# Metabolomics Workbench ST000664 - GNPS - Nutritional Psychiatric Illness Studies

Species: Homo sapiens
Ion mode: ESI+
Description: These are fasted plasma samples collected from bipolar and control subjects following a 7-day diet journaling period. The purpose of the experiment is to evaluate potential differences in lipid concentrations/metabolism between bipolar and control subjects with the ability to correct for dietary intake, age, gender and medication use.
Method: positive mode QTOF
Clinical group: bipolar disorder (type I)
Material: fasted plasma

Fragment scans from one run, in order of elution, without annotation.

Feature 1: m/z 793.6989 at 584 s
masses = { 59.0638, 184.0732, 195.0275, 493.3948, 494.4017, 494.4268, 495.4315, 496.4561, 519.4255, 520.4272, 576.4968, 577.5159, 578.5078, 604.5167, 604.5494, 717.6196, 735.6025, 775.6890, 776.7625, 793.7010 };
heights = { 54, 21, 11, 17, 17, 17, 21, 9, 34, 9, 18, 35, 55, 19, 14, 196, 16, 27, 48, 999 };

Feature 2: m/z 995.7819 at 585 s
masses = { 59.0631, 184.0732, 195.0358, 201.1673, 648.4868, 650.5082, 673.5164, 675.5230, 693.4732, 759.5516, 801.6356, 801.6783, 801.7648, 805.5337, 912.4901, 935.6094, 978.7470, 992.4958, 992.6669, 995.7794 };
heights = { 33, 50, 22, 9, 10, 17, 21, 7, 14, 13, 11, 38, 16, 11, 24, 7, 7, 7, 10, 999 };

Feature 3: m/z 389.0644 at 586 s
masses = { 116.9680, 134.9788, 195.0362, 371.0546, 389.0672 };
heights = { 264, 32, 999, 187, 68 };

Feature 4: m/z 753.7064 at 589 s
masses = { 59.0626, 361.2726, 469.3658, 480.4022, 510.4606, 524.4623, 552.4981, 612.5479, 677.6389, 735.7381, 736.6260, 753.7076 };
heights = { 277, 34, 13, 91, 194, 27, 42, 73, 216, 56, 145, 999 };

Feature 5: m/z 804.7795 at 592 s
masses = { 184.0726, 256.2656, 284.2957, 311.2659, 504.5131, 505.4236, 507.4370, 509.4533, 519.4372, 520.5089, 521.5227, 522.5212, 531.4317, 531.4528, 533.4527, 540.5350, 547.4698, 548.5441, 549.4807, 561.4854, 566.5422, 575.4980, 603.5414, 621.4889, 745.4926, 786.7691, 802.0591, 804.7710 };
heights = { 27, 21, 32, 16, 39, 70, 84, 26, 33, 24, 17, 375, 47, 30, 170, 112, 152, 18, 20, 66, 21, 104, 128, 38, 17, 197, 18, 999 };

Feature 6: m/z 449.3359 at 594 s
masses = { 59.0625, 195.0337, 196.0407, 197.0385, 367.1157, 388.9799, 449.3342 };
heights = { 999, 260, 183, 105, 71, 37, 774 };

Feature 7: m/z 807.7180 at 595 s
masses = { 59.0633, 184.0728, 195.0347, 370.3529, 407.3087, 474.3383, 521.4431, 523.5012, 524.5421, 535.4797, 542.5359, 550.4823, 624.4994, 624.5999, 722.4818, 744.4567, 747.4832, 747.5275, 747.6298, 747.8768, 748.4674, 748.4872, 748.5079, 748.5501, 772.6489, 789.7964, 790.4144, 807.7145 };
heights = { 105, 204, 13, 9, 26, 10, 11, 11, 17, 33, 11, 26, 16, 12, 13, 26, 9, 31, 18, 9, 9, 17, 9, 20, 31, 18, 14, 999 };

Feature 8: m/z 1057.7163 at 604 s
masses = { 116.9683, 195.0360, 863.7036, 875.7158, 899.6856, 899.7134, 927.7418, 950.7108, 975.7257, 975.7531, 1004.6771, 1004.7074, 1004.7516, 1057.7086 };
heights = { 31, 869, 26, 105, 38, 106, 55, 28, 56, 63, 46, 54, 27, 999 };

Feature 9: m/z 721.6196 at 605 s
masses = { 59.0629, 184.0732, 195.0304, 195.1024, 369.3553, 451.2119, 580.5373, 689.5908, 689.6204, 703.4167, 704.6188, 704.6637, 719.2049, 721.6165 };
heights = { 145, 24, 13, 8, 40, 76, 58, 16, 31, 32, 16, 32, 24, 999 };

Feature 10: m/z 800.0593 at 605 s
masses = { 59.0633, 184.0749, 217.0197, 218.0226, 218.0380, 411.0518, 412.0499, 521.4404, 587.0559, 587.0825, 588.0613, 605.0780, 606.0798, 741.9841, 742.0247, 800.0557 };
heights = { 141, 271, 533, 211, 45, 571, 450, 35, 37, 50, 56, 147, 309, 70, 84, 999 };

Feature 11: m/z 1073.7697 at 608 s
masses = { 116.9680, 195.0368, 903.7383, 1073.7703 };
heights = { 46, 972, 32, 999 };

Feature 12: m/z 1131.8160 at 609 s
masses = { 59.0644, 195.0372, 221.0841, 253.0894, 281.0491, 295.0971, 355.0747, 357.0622, 369.1222, 430.0949, 431.0932, 505.1014, 506.1194, 895.7177, 901.7231, 926.7334, 937.7822, 951.7269, 1011.5764, 1114.2750, 1131.8126 };
heights = { 36, 201, 45, 999, 40, 33, 80, 55, 56, 53, 62, 49, 43, 55, 36, 61, 152, 123, 31, 32, 192 };

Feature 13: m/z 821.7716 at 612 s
masses = { 521.4552, 522.4591, 523.4711, 524.4751, 547.4711, 548.4751, 549.4869, 550.4897, 552.5050, 575.5016, 576.5054, 577.5189, 578.5216, 603.5317, 604.5378, 804.7128 };
heights = { 260, 446, 438, 773, 522, 999, 205, 423, 45, 340, 799, 115, 310, 45, 130, 62 };

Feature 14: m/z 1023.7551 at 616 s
masses = { 116.9698, 195.0364, 873.7761, 877.7263, 903.7335, 963.7640, 1023.7523 };
heights = { 38, 908, 28, 72, 54, 29, 999 };

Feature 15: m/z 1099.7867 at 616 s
masses = { 116.9689, 195.0361, 903.7334, 904.7365, 905.7444, 1099.7787 };
heights = { 48, 717, 39, 107, 595, 999 };

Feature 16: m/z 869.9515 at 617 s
masses = { 81.0760, 492.4202, 523.4918, 549.4863, 551.5287, 570.5624, 572.5755, 574.5941, 578.5065, 578.5540, 598.5886, 603.5244, 604.5355, 811.5985, 834.7114, 852.6954, 852.7419, 852.7614, 852.8046 };
heights = { 45, 74, 38, 78, 117, 456, 999, 40, 399, 80, 244, 82, 41, 615, 48, 145, 364, 146, 468 };

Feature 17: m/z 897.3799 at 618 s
masses = { 201.1645, 239.2367, 267.2114, 269.2262, 285.2225, 311.2379, 313.2746, 314.2748, 339.2884, 551.5016, 552.5049, 575.5021, 576.5067, 577.5181, 578.5209, 597.4858, 598.4899, 599.5090, 600.5045, 601.5190, 602.5166, 603.5363, 604.5364, 605.5583, 623.5005, 624.5051, 879.7393, 880.7432 };
heights = { 47, 50, 54, 37, 68, 63, 116, 42, 80, 999, 678, 322, 214, 767, 692, 190, 189, 126, 94, 54, 42, 48, 63, 38, 622, 581, 177, 374 };

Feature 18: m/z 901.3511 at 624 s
masses = { 203.1798, 287.2379, 288.2419, 313.2748, 314.2770, 576.5050, 577.5159, 578.5204, 579.5244, 580.5294, 595.8500, 596.8566, 597.8624, 599.4985, 600.5058, 601.5104, 602.5191, 603.5228, 604.5316, 605.5377, 612.8859, 613.8878, 625.5186, 626.5193, 627.5231, 628.5274, 883.7634, 884.7670 };
heights = { 50, 64, 67, 58, 48, 53, 238, 611, 678, 151, 67, 999, 520, 138, 369, 616, 463, 499, 214, 120, 575, 273, 43, 190, 291, 71, 377, 194 };

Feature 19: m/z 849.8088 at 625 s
masses = { 549.4871, 550.4910, 551.5027, 552.5054, 575.5021, 576.5052, 577.5173, 578.5212, 603.5323, 604.5371, 832.7471 };
heights = { 285, 475, 411, 637, 679, 999, 172, 321, 50, 121, 60 };

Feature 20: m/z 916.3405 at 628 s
masses = { 610.8724, 611.8768, 612.8834, 613.8902, 614.8945, 913.3897, 916.3342 };
heights = { 191, 991, 935, 558, 85, 35, 999 };

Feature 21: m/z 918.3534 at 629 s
masses = { 611.8994, 612.8836, 613.8891, 614.8972, 615.8961, 915.4005, 918.3463 };
heights = { 61, 360, 999, 343, 41, 38, 711 };

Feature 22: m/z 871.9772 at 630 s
masses = { 184.0706, 250.2531, 252.2692, 552.5149, 572.5765, 574.5236, 574.5889, 575.4954, 576.6031, 598.6410, 600.5936, 600.6131, 813.6491, 854.8190, 854.8460 };
heights = { 67, 110, 114, 59, 999, 68, 689, 79, 34, 54, 39, 87, 36, 183, 68 };

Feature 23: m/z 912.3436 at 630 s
masses = { 599.5026, 601.5139, 603.5291, 606.8431, 607.8506, 608.8563, 609.8640, 610.8702, 611.8760, 612.8817, 613.8876, 894.8591 };
heights = { 55, 93, 88, 73, 820, 999, 872, 687, 458, 310, 106, 113 };

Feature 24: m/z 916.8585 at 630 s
masses = { 59.0632, 610.8650, 611.8764, 612.8828, 613.8891, 614.8916 };
heights = { 85, 37, 370, 999, 510, 52 };

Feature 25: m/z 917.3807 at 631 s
masses = { 611.8773, 612.8813, 613.8883, 614.8934 };
heights = { 189, 999, 747, 114 };

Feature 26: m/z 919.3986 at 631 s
masses = { 612.8823, 613.8888, 614.8926, 615.8981 };
heights = { 80, 739, 999, 110 };

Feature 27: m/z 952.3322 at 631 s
masses = { 59.0629, 265.2505, 313.2445, 314.2484, 603.5300, 604.5333, 605.5212, 605.5486, 606.5576, 623.4967, 629.5506, 630.5556, 631.5575, 632.5480, 633.5715, 633.5958, 649.5199, 650.5350, 651.5273, 652.5323, 653.5401, 654.5554, 678.5379, 758.5676, 934.7968, 935.7756, 949.8443, 952.3267 };
heights = { 72, 101, 76, 56, 456, 956, 65, 339, 286, 61, 66, 51, 87, 123, 142, 77, 107, 175, 247, 522, 231, 52, 96, 342, 290, 75, 88, 999 };

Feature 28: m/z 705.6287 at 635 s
masses = { 59.0632, 184.0739, 185.0721, 195.0311, 369.3430, 382.3542, 384.3645, 385.3732, 385.3986, 703.3481, 705.6187 };
heights = { 224, 84, 19, 20, 21, 28, 7, 39, 14, 19, 999 };

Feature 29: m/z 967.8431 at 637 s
masses = { 59.0630, 600.5045, 669.5974, 882.7590, 885.7612, 950.8230, 950.8608, 967.8350 };
heights = { 37, 9, 9, 281, 16, 10, 23, 999 };

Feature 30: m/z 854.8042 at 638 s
masses = { 184.0724, 551.4940, 551.5161, 552.4999, 553.5093, 554.5104, 555.5125, 577.5173, 578.5214, 579.5229, 580.5273, 581.5289, 696.5739, 837.7745, 854.7966 };
heights = { 18, 13, 14, 63, 114, 127, 76, 13, 72, 175, 290, 206, 39, 13, 999 };

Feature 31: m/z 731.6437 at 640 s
masses = { 59.0624, 184.0729, 672.5454, 672.5738, 672.5845, 731.6425 };
heights = { 403, 100, 62, 41, 27, 999 };

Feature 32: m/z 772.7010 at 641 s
masses = { 100.1121, 184.0738, 259.2474, 343.1934, 343.2196, 344.1976, 369.3541, 578.5540, 772.7109 };
heights = { 999, 822, 39, 737, 136, 544, 141, 235, 524 };

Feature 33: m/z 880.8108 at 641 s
masses = { 184.0727, 266.2580, 577.4916, 577.5172, 578.5161, 579.5245, 580.5267, 581.5311, 582.5428, 604.5374, 605.5408, 606.5433, 607.5503, 623.5096, 863.7863, 880.8115 };
heights = { 6, 6, 9, 13, 63, 174, 187, 110, 8, 32, 80, 119, 81, 13, 12, 999 };

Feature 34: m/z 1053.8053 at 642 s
masses = { 116.9684, 184.0734, 195.0358, 1053.8033 };
heights = { 46, 35, 863, 999 };

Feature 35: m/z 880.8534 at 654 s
masses = { 551.5014, 577.5183, 578.5200, 579.5266, 580.5359, 581.5378, 605.5467, 606.5506, 607.5580, 863.7944 };
heights = { 218, 158, 627, 786, 595, 640, 152, 602, 999, 31 };

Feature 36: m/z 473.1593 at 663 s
masses = { 116.9677, 134.9786, 195.0356, 237.0827, 279.0947, 473.1582 };
heights = { 121, 33, 703, 999, 118, 210 };

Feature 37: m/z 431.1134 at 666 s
masses = { 116.9679, 134.9782, 195.0362, 237.0832, 431.1132 };
heights = { 176, 34, 683, 999, 92 };

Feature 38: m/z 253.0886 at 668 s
masses = { 59.0631, 116.9683, 134.9785, 195.0366, 253.0887 };
heights = { 383, 696, 61, 999, 107 };

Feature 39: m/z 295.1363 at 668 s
masses = { 116.9681, 134.9790, 195.0365, 237.0835, 295.1360 };
heights = { 537, 61, 967, 999, 46 };

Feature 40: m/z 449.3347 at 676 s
masses = { 59.0629, 116.9649, 195.0316, 195.0449, 197.0407, 237.0831, 238.9971, 388.9673, 431.3340, 449.3360 };
heights = { 899, 72, 52, 42, 42, 115, 92, 117, 93, 999 };

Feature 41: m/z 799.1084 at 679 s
masses = { 217.0161, 411.0453, 605.0715, 799.0985 };
heights = { 582, 999, 348, 197 };

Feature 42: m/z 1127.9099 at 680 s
masses = { 195.0346, 237.0826, 429.3679, 429.3895, 430.3760, 431.4060, 1110.9745, 1127.9003 };
heights = { 122, 999, 51, 89, 156, 63, 38, 57 };

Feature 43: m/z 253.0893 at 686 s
masses = { 59.0628, 116.9684, 134.9783, 195.0365, 253.0898 };
heights = { 418, 668, 56, 999, 114 };

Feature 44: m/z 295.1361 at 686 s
masses = { 116.9683, 134.9791, 195.0363, 237.0835, 295.1377 };
heights = { 517, 57, 947, 999, 49 };

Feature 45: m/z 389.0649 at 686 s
masses = { 116.9681, 134.9787, 195.0361, 371.0541, 389.0639 };
heights = { 251, 41, 999, 186, 72 };

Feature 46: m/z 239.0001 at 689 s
masses = { 59.0526, 77.0404, 80.9489, 88.9371, 91.0560, 98.9760, 105.0339, 116.9679, 117.0942, 117.9718, 118.9747, 119.0825, 121.0959, 134.9763, 135.9811, 152.8905, 160.9882, 162.0046, 163.0756, 178.9645, 179.0131, 180.9761, 195.0344, 196.0397, 196.9501, 197.0397, 221.1450, 238.9997 };
heights = { 36, 39, 39, 21, 15, 26, 147, 316, 18, 107, 24, 19, 15, 26, 16, 54, 25, 12, 273, 13, 23, 48, 23, 135, 18, 279, 23, 999 };

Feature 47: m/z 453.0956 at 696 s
masses = { 217.0178, 259.0638, 453.0923 };
heights = { 289, 999, 289 };

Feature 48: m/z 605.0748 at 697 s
masses = { 217.0172, 411.0465, 605.0727 };
heights = { 999, 822, 124 };

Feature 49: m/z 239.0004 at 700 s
masses = { 59.0513, 59.0643, 77.0409, 80.9503, 88.9362, 98.9771, 105.0349, 116.9678, 117.9723, 118.9734, 119.0879, 120.9752, 121.1041, 134.9767, 136.9828, 152.8904, 160.9868, 163.0743, 180.9779, 181.0879, 195.0383, 196.0399, 196.9517, 197.0410, 221.0872, 222.1083, 222.1542, 238.9997 };
heights = { 28, 13, 24, 29, 19, 16, 138, 239, 67, 14, 14, 20, 13, 15, 13, 29, 20, 234, 69, 18, 25, 111, 14, 241, 20, 22, 35, 999 };

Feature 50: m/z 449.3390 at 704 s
masses = { 59.0626, 195.0325, 196.0395, 197.0450, 217.0187, 238.9996, 254.9808, 255.0879, 272.9888, 285.0830, 321.0099, 367.1042, 388.9038, 388.9625, 389.0229, 391.0584, 431.2409, 449.3387 };
heights = { 822, 95, 52, 54, 31, 61, 38, 33, 44, 45, 36, 40, 41, 29, 46, 29, 25, 999 };

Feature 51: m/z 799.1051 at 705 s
masses = { 217.0181, 411.0471, 587.0656, 605.0740, 799.1049 };
heights = { 561, 999, 44, 318, 206 };
